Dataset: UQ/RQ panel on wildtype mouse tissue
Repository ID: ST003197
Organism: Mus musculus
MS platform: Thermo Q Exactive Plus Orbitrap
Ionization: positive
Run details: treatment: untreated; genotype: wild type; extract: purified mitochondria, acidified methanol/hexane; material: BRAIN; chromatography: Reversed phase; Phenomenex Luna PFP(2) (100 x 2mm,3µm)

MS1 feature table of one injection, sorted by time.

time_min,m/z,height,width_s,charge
0.66,611.187,3.2e4,5,-
0.66,663.457,5.4e4,16,-
0.66,858.512,3.2e4,2,-
0.66,769.265,3.2e4,1,-
0.66,853.515,3.1e4,3,-
0.66,830.482,7.7e4,1,-
0.66,610.175,4.4e4,6,-
0.66,621.295,4.3e4,1,-
0.67,621.303,4.6e4,1,-
0.67,759.556,1.1e5,1,-
0.67,796.573,8.8e4,8,-
0.67,772.577,7.6e4,5,-
0.67,650.259,3.3e4,3,-
0.67,726.543,1.3e5,43,1
0.67,733.570,1.1e5,4,-
0.67,738.545,4.0e4,5,1
0.67,941.462,4.0e4,2,-
0.67,943.547,5.9e4,2,-
0.67,764.523,4.8e4,2,-
0.67,979.531,2.9e4,2,-
0.67,742.380,2.7e4,2,-
0.67,951.561,6.4e4,2,-
0.67,899.626,3.0e4,2,-
0.68,898.611,7.7e4,2,-
0.68,935.588,5.9e4,2,1
0.68,957.617,5.3e4,2,1
0.68,692.524,4.8e4,6,-
0.68,866.640,4.6e4,2,1
0.68,831.498,3.6e4,1,-
0.68,871.621,3.3e4,1,-
0.68,748.532,1.1e5,3,-
0.68,756.589,9.6e4,8,1
0.68,933.618,9.2e4,3,1
0.68,839.623,8.7e4,3,1
0.68,927.563,5.0e4,3,-
0.68,967.561,3.6e4,2,1
0.68,953.565,4.4e4,3,1
0.68,984.640,3.7e4,3,-
0.68,797.580,3.1e4,7,-
0.68,620.434,2.8e4,9,-
0.68,638.330,2.8e4,2,-
0.68,921.592,2.7e4,2,-
0.68,865.635,7.7e4,3,-
0.68,870.616,5.3e4,2,-
0.68,603.293,3.8e4,3,-
0.68,952.562,3.8e4,3,-
0.68,944.554,3.7e4,2,-
0.69,886.548,3.2e4,1,-
0.69,670.320,3.0e4,3,-
0.69,669.332,5.6e4,2,-
0.69,704.286,5.2e4,2,1
0.69,830.537,4.4e4,1,-
0.69,858.734,3.9e4,13,-
0.69,980.607,3.9e4,3,-
0.69,733.552,1.1e5,1,-
0.69,691.337,8.8e4,2,1
0.69,736.582,8.0e4,36,-
0.69,737.262,8.0e4,1,1
0.69,693.307,4.7e4,3,-
0.69,717.331,4.2e4,2,-
0.69,705.284,3.4e4,2,-
0.69,855.569,2.9e4,4,-
0.69,977.568,1.0e5,2,1
0.69,927.760,7.7e4,7,-
0.69,838.657,5.3e4,1,-
0.69,655.351,5.0e4,1,1
0.69,661.314,4.8e4,3,-
0.69,800.548,4.5e4,4,-
0.69,952.772,3.1e4,6,-
0.69,619.179,3.0e4,1,-
0.70,929.577,5.4e4,1,-
0.70,822.624,5.1e4,5,-
0.70,898.726,3.4e4,1,-
0.70,666.397,3.2e4,1,2
0.70,764.403,7.0e4,1,-
0.70,677.286,5.6e4,3,1
0.70,657.362,4.6e4,2,-
0.70,621.215,8.8e4,3,-
0.70,649.202,3.5e4,3,-
0.70,922.047,3.3e4,2,-
0.70,810.912,2.7e4,1,2
0.70,800.915,1.4e5,2,2
0.70,795.903,7.1e4,2,2
0.70,801.908,5.3e4,1,-
0.70,625.204,5.1e4,3,-
0.70,808.902,4.5e4,1,-
0.71,626.215,9.7e4,3,1
0.71,807.903,8.8e4,1,2
0.71,783.905,3.1e4,2,2
0.71,788.911,1.3e5,1,2
0.71,776.929,3.6e4,2,1
0.71,638.264,3.6e4,1,-
0.71,632.226,7.6e4,3,1
0.71,922.548,3.7e4,2,-
0.71,648.202,1.1e5,3,-
0.71,833.591,9.5e4,14,-
0.71,777.444,5.6e4,2,1
0.71,622.216,4.7e4,3,-
0.72,618.242,5.6e4,2,-
0.72,785.587,5.8e4,3,-
0.72,991.578,2.8e4,1,-
0.72,748.620,4.7e4,10,-
0.72,828.552,7.3e4,3,-
0.72,624.197,6.4e4,3,-
0.72,608.225,5.0e4,4,1
0.72,913.605,4.2e4,1,-
0.73,804.561,6.3e4,36,1
0.73,876.560,5.7e4,2,-
0.73,839.660,3.9e4,1,-
0.73,922.715,3.8e4,3,-
0.73,934.537,3.8e4,3,-
0.73,835.629,6.9e4,1,-
0.73,602.205,5.9e4,4,1
0.73,634.218,2.7e4,3,-
0.73,774.534,1.1e5,18,-
0.73,837.679,6.9e4,4,-
0.73,741.526,5.6e4,5,-
0.73,757.607,4.0e4,1,-
0.73,878.588,2.7e4,1,-
0.74,772.550,6.7e4,3,-
0.74,828.536,7.8e4,3,1
0.74,802.550,4.0e4,2,-
0.74,824.560,7.1e4,3,-
0.74,886.549,3.6e4,2,-
0.74,950.756,3.4e4,15,-
0.74,845.539,3.2e4,2,-
0.74,852.489,6.9e4,5,-
0.74,858.534,6.4e4,4,-
0.74,844.522,5.8e4,3,-
0.74,853.656,5.5e4,3,-
0.74,829.534,3.9e4,2,-
0.74,931.540,3.5e4,2,-
0.74,742.545,3.4e4,20,-
0.75,740.522,1.2e5,44,-
0.75,826.573,9.7e4,3,-
0.75,846.541,4.7e4,1,-
0.75,757.586,4.0e4,1,-
0.75,949.526,4.0e4,4,1
0.75,838.676,3.8e4,2,-
0.75,822.640,3.7e4,2,-
0.75,851.658,3.0e4,1,-
0.75,929.600,1.1e5,163,1
0.75,957.587,7.9e4,2,-
0.75,912.567,6.5e4,16,-
0.75,886.565,4.1e4,2,-
0.75,833.451,3.6e4,2,-
0.75,903.599,3.5e4,3,-
0.75,877.568,3.5e4,2,-
0.75,861.531,2.9e4,5,-
0.75,847.529,2.9e4,3,-
0.75,947.508,2.8e4,3,-
0.75,838.546,8.9e4,8,-
0.75,958.606,4.1e4,1,-
0.75,926.536,8.8e4,3,1
0.75,768.321,6.8e4,26,-
0.75,859.534,5.7e4,7,-
0.75,934.556,3.5e4,1,-
0.75,850.501,3.0e4,3,-
0.76,816.536,1.2e5,4,1
0.76,880.599,5.7e4,6,-
0.76,825.571,2.8e4,2,-
0.76,866.467,2.8e4,2,-
0.76,927.752,7.2e4,2,-
0.76,876.545,6.8e4,3,-
0.76,856.524,5.0e4,3,-
0.76,764.517,3.8e4,5,-
0.76,827.573,3.8e4,4,-
0.76,922.721,3.3e4,3,-
0.76,822.486,3.1e4,2,1
0.76,822.463,3.1e4,1,-
0.77,776.322,5.7e4,76,-
0.77,769.444,5.2e4,1,-
0.77,792.311,3.8e4,19,-
0.77,610.182,3.3e4,2,-
0.77,797.582,3.2e4,2,-
0.77,769.269,3.0e4,3,-
0.77,892.498,3.4e4,3,-
0.77,878.571,3.0e4,3,-
0.77,840.537,4.1e4,4,-
0.77,618.181,3.1e4,1,-
0.77,882.499,3.1e4,4,-
0.78,866.450,3.8e4,2,1
0.78,855.561,2.7e4,2,-
0.78,819.592,3.4e4,25,-
0.78,928.768,2.9e4,15,-
0.78,898.730,4.5e4,15,-
0.78,886.565,3.5e4,2,-
0.78,602.207,5.5e4,2,-
0.78,877.525,3.2e4,2,-
0.78,884.747,3.1e4,14,-
0.79,869.479,2.7e4,3,-
0.79,886.734,2.8e4,15,-
0.79,733.572,1.2e5,21,-
0.79,835.616,1.0e5,10,-
0.79,997.565,5.9e4,2,1
0.79,800.522,5.0e4,2,-
0.79,872.711,4.2e4,11,-
0.79,731.935,3.3e4,1,-
0.79,855.571,2.8e4,8,-
0.79,822.623,5.1e4,18,-
